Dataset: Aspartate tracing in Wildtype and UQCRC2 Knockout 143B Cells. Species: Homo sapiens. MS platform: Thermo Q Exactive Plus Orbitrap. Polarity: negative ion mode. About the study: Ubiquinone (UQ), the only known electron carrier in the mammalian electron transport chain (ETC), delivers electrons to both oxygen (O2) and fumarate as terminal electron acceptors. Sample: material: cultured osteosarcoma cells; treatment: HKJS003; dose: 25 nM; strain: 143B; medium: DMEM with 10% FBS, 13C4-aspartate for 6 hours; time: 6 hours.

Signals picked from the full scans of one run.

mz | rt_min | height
125.898 | 3.12 | 3.5e4
156.110 | 3.12 | 2.4e4
165.077 | 3.14 | 3.3e4
454.111 | 3.14 | 3.1e4
130.991 | 3.14 | 3.1e4
283.278 | 3.14 | 2.7e4
157.115 | 3.17 | 7.5e4
108.020 | 3.17 | 4.5e4
154.050 | 3.17 | 2.4e4
84.950 | 3.19 | 2.7e4
126.029 | 3.19 | 2.5e4
195.138 | 3.21 | 3.6e4
162.957 | 3.21 | 2.7e4
157.187 | 3.21 | 2.3e4
109.039 | 3.24 | 2.3e5
141.018 | 3.24 | 3.0e4
139.111 | 3.24 | 2.7e4
352.040 | 3.24 | 2.3e4
83.024 | 3.26 | 2.3e5
132.055 | 3.26 | 1.9e5
159.101 | 3.26 | 1.5e5
145.050 | 3.26 | 1.1e5
157.128 | 3.26 | 8.7e4
91.029 | 3.26 | 8.2e4
121.051 | 3.26 | 6.9e4
120.055 | 3.26 | 6.8e4
148.050 | 3.26 | 6.8e4
92.024 | 3.26 | 6.5e4
123.055 | 3.26 | 6.3e4
150.066 | 3.26 | 6.2e4
130.040 | 3.26 | 6.2e4
133.051 | 3.26 | 6.0e4
136.050 | 3.26 | 5.8e4
105.044 | 3.26 | 4.9e4
82.040 | 3.26 | 4.7e4
81.044 | 3.26 | 4.3e4
214.188 | 3.26 | 3.5e4
99.018 | 3.26 | 3.2e4
173.045 | 3.26 | 2.8e4
126.018 | 3.26 | 2.7e4
113.034 | 3.26 | 2.7e4
97.039 | 3.26 | 2.6e4
187.060 | 3.26 | 2.6e4
107.024 | 3.29 | 4.4e4
125.898 | 3.29 | 4.3e4
117.927 | 3.29 | 3.8e4
93.030 | 3.29 | 3.2e4
93.000 | 3.29 | 2.7e4
375.030 | 3.29 | 2.3e4
157.129 | 3.31 | 7.1e4
114.935 | 3.31 | 4.7e4
189.076 | 3.31 | 4.6e4
176.020 | 3.31 | 4.1e4
91.039 | 3.31 | 2.7e4
195.102 | 3.31 | 2.3e4
198.113 | 3.31 | 2.3e4
87.044 | 3.33 | 2.1e5
176.037 | 3.33 | 1.3e5
108.020 | 3.33 | 4.4e4
143.914 | 3.33 | 3.1e4
201.076 | 3.33 | 3.1e4
179.070 | 3.33 | 2.9e4
251.032 | 3.33 | 2.7e4
208.097 | 3.33 | 2.6e4
146.027 | 3.36 | 3.3e4
126.091 | 3.36 | 2.9e4
152.034 | 3.36 | 2.7e4
114.934 | 3.38 | 4.7e4
125.899 | 3.38 | 4.0e4
198.953 | 3.38 | 3.3e4
258.920 | 3.38 | 3.2e4
672.614 | 3.39 | 4.9e4
108.020 | 3.41 | 4.5e4
156.102 | 3.41 | 4.0e4
211.169 | 3.41 | 3.7e4
163.075 | 3.41 | 2.7e4
165.091 | 3.41 | 2.4e4
157.187 | 3.43 | 2.6e4
157.129 | 3.46 | 9.2e4
283.280 | 3.46 | 3.0e4
252.087 | 3.48 | 4.3e4
167.835 | 3.48 | 2.8e4
140.034 | 3.48 | 2.5e4
88.002 | 3.50 | 4.3e4
195.102 | 3.50 | 2.3e4
107.035 | 3.53 | 2.0e5
118.040 | 3.53 | 5.4e4
108.020 | 3.53 | 4.2e4
105.044 | 3.53 | 3.2e4
72.008 | 3.53 | 3.2e4
244.985 | 3.53 | 2.4e4
209.117 | 3.53 | 2.3e4
157.115 | 3.55 | 7.5e4
157.131 | 3.55 | 3.7e4
126.091 | 3.55 | 3.2e4
184.068 | 3.58 | 4.7e4
177.091 | 3.58 | 2.9e4
142.094 | 3.58 | 2.6e4
227.103 | 3.60 | 4.7e4
136.039 | 3.60 | 4.6e4
